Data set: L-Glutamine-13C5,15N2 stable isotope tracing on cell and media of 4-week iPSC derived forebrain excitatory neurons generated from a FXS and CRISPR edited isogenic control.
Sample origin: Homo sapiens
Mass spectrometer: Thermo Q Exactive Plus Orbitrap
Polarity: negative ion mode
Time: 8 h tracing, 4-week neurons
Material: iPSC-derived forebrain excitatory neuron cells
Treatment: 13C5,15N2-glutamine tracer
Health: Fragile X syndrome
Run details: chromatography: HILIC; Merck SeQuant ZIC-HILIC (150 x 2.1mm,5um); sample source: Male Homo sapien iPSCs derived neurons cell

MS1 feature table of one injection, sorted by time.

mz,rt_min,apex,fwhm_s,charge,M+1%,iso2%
220.048,7.37,1.9e5,9,-,-,-
164.839,7.37,1.9e5,7,-,-,-
310.902,7.37,1.8e5,7,-,-,-
132.039,7.37,1.8e5,6,-,-,-
303.049,7.37,1.7e5,10,-,-,-
292.104,7.37,1.6e5,9,1,10,-
158.054,7.37,1.4e5,7,-,-,-
100.003,7.37,1.4e5,20,-,-,-
314.126,7.37,1.4e5,7,-,-,-
292.892,7.37,1.3e5,7,-,-,-
228.064,7.37,1.2e5,4,-,-,-
234.921,7.37,1.1e5,9,-,-,-
260.078,7.37,1.1e5,7,-,-,-
252.065,7.37,1.1e5,9,-,-,-
265.085,7.37,1.0e5,4,-,-,-
249.062,7.37,1.0e5,7,-,-,-
288.090,7.38,4.1e5,7,1,9,-
252.941,7.38,2.0e5,7,1,8,53
311.912,7.38,1.8e5,9,-,-,-
268.902,7.38,1.3e5,9,-,-,-
166.061,7.40,7.0e5,26,-,-,-
137.035,7.40,6.7e5,7,-,-,-
132.885,7.40,6.3e5,7,-,-,-
140.045,7.40,5.5e5,11,-,-,-
96.008,7.40,5.2e5,11,-,-,-
151.061,7.40,4.7e5,11,-,-,-
104.024,7.40,4.4e5,13,-,-,-
232.083,7.40,4.1e5,7,-,-,-
117.020,7.40,3.9e5,6,-,-,-
155.035,7.40,3.6e5,7,-,-,-
107.037,7.40,3.4e5,9,-,-,-
243.100,7.40,3.3e5,7,-,-,-
76.003,7.40,3.2e5,6,-,-,-
318.078,7.40,3.2e5,9,1,6,-
377.086,7.40,3.0e5,10,-,-,-
146.054,7.40,2.9e5,7,-,-,-
98.035,7.40,2.9e5,11,-,-,-
84.019,7.40,2.8e5,6,-,-,-
159.030,7.40,2.5e5,7,-,-,-
162.030,7.40,2.5e5,6,-,-,-
